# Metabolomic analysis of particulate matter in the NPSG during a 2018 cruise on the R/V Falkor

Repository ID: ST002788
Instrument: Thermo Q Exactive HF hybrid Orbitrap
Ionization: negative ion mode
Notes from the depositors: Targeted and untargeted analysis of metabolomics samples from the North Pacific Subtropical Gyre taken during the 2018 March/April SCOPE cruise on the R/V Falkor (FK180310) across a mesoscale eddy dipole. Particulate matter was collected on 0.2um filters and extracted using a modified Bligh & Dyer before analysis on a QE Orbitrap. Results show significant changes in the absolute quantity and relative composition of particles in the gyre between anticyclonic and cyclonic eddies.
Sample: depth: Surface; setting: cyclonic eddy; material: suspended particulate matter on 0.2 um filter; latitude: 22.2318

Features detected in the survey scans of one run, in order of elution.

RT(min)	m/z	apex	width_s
10.21	146.071	1.1e5	18
10.21	171.138	1.1e5	18
10.21	96.056	9.6e4	7
10.21	256.236	8.0e4	11
10.23	203.092	2.0e5	60
10.23	84.008	1.5e5	80
10.25	68.013	4.0e5	4
10.25	136.051	3.5e5	12
10.25	215.092	2.5e5	33
10.25	227.329	1.9e5	63
10.25	125.899	1.8e5	33
10.25	111.055	1.6e5	5
10.25	94.913	1.5e5	16
10.25	60.978	1.4e5	23
10.25	198.078	1.2e5	12
10.25	83.049	1.2e5	4
10.25	101.034	1.0e5	13
10.26	317.161	1.2e5	36
10.26	271.119	1.2e5	21
10.26	157.015	1.0e5	21
10.28	165.019	6.7e5	23
10.28	121.028	4.0e5	22
10.28	61.017	3.1e5	7
10.28	135.970	2.5e5	49
10.28	89.023	1.1e5	40
10.29	60.974	1.7e5	49
10.29	97.040	9.5e4	10
10.29	233.066	6.4e4	7
10.31	60.967	6.4e5	10
10.31	140.965	3.7e5	40
10.31	206.075	2.4e5	50
10.31	61.004	1.7e5	6
10.31	347.171	9.7e4	6
10.32	61.017	5.4e5	8
10.32	243.124	1.5e5	158
10.32	155.070	1.2e5	9
10.34	85.028	3.6e5	87
10.34	135.944	1.3e5	12
10.34	60.979	1.2e5	8
10.34	166.956	7.2e4	8
10.35	129.091	1.6e5	29
10.37	123.055	2.8e5	8
10.37	114.019	1.5e5	9
10.37	133.040	6.4e4	7
10.38	129.018	7.0e5	69
10.38	98.966	6.2e5	36
10.40	172.957	3.9e5	80
10.40	187.097	1.6e5	18
10.40	103.998	1.0e5	15
10.40	111.044	8.6e4	7
10.42	227.324	1.6e5	17
10.42	134.960	1.4e5	31
10.43	171.102	1.1e5	14
10.45	247.082	9.8e4	10
10.46	201.113	9.9e4	20
10.48	96.976	2.5e5	46
10.48	61.036	2.3e5	115
10.49	221.066	1.7e5	77
10.49	61.009	1.7e5	38
10.49	174.889	1.5e5	23
10.49	63.999	1.3e5	7
10.51	114.935	2.7e5	69
10.53	99.044	2.7e5	88
10.53	74.024	2.2e5	22
10.53	235.118	1.4e5	13
10.53	217.072	1.2e5	14
10.53	171.138	1.2e5	14
10.54	91.029	7.0e5	8
10.54	68.013	5.5e5	5
10.54	65.013	5.4e5	5
10.54	120.056	4.5e5	7
10.54	82.029	4.3e5	4
10.54	105.045	3.5e5	6
10.54	150.066	3.0e5	23
10.54	122.035	3.0e5	15
10.54	82.040	2.9e5	8
10.54	94.913	2.2e5	11
10.54	108.019	1.7e5	8
10.54	114.019	1.5e5	8
10.54	219.124	8.9e4	11
10.56	60.869	5.7e5	13
10.56	133.984	8.5e4	12
10.56	158.007	7.9e4	10
10.57	154.946	1.9e5	40
10.57	155.070	8.7e4	12
10.59	110.035	2.1e5	35
10.59	227.324	1.9e5	8
10.59	172.062	1.1e5	14
10.60	188.939	1.3e5	41
10.60	273.098	8.0e4	6
10.62	351.041	6.4e5	34
10.62	144.974	9.2e4	8
10.63	76.969	6.8e5	118
10.63	245.103	1.4e5	49
10.63	134.981	1.0e5	17
10.65	61.010	2.0e5	24
10.65	101.034	1.7e5	54
10.65	346.056	1.5e5	30
10.65	307.140	1.2e5	10
10.65	143.034	8.6e4	6
